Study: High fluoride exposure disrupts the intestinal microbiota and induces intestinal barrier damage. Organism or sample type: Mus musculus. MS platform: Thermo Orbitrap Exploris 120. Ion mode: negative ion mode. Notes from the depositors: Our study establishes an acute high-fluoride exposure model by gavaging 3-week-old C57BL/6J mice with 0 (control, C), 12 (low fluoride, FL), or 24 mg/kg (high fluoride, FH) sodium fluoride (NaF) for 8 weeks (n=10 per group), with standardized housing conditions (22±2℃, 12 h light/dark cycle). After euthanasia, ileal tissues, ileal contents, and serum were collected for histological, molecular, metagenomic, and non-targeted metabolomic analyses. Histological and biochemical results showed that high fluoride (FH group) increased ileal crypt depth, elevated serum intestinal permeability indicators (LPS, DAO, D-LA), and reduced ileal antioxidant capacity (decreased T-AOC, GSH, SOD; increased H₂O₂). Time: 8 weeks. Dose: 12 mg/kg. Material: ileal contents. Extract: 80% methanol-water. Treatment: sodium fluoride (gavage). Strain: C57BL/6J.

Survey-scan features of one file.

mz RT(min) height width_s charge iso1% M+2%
593.368 4.99 1.7e6 4 - - -
495.332 4.99 5.9e5 3 1 36 -
444.278 5.00 6.6e5 3 1 28 -
115.920 5.00 2.3e6 3 1 11 -
595.384 5.01 6.2e5 4 1 34 -
505.316 5.01 6.1e5 3 1 28 -
362.290 5.02 6.3e5 2 1 21 -
456.242 5.02 5.4e5 3 1 24 -
731.273 5.02 4.5e5 3 1 54 -
947.484 5.02 4.2e5 3 1 60 23
349.214 5.02 1.7e6 3 1 22 33
609.363 5.02 4.6e5 14 1 41 -
633.400 5.03 1.9e6 3 1 44 8
511.304 5.03 4.1e5 17 - - -
404.247 5.03 3.8e5 6 - - -
771.416 5.03 6.8e5 3 1 44 -
412.306 5.03 6.4e5 2 1 33 -
377.232 5.03 5.8e5 4 - - -
891.473 5.03 4.3e5 3 1 63 -
371.207 5.04 1.4e6 3 1 21 -
293.178 5.04 2.3e6 26 1 18 -
401.163 5.04 1.0e6 7 1 25 -
545.313 5.05 1.9e6 5 - - -
473.274 5.05 4.2e5 3 - - -
407.327 5.05 1.5e6 2 1 22 -
599.231 5.05 8.8e5 3 1 53 20
611.379 5.05 8.6e5 3 1 37 -
657.330 5.05 5.1e5 13 1 33 -
565.265 5.05 4.5e5 3 1 30 -
217.853 5.06 1.1e6 84 - - -
218.852 5.06 5.0e5 20 - - -
554.348 5.06 1.1e6 2 1 42 -
416.291 5.06 9.6e5 2 1 29 -
546.318 5.06 8.3e5 5 1 25 -
447.311 5.06 5.5e5 2 1 29 -
493.316 5.06 3.9e5 2 1 38 -
484.276 5.06 6.6e5 25 - - -
431.327 5.07 4.5e5 2 - - -
639.374 5.08 6.6e5 3 1 41 -
115.920 5.08 2.8e6 4 - - -
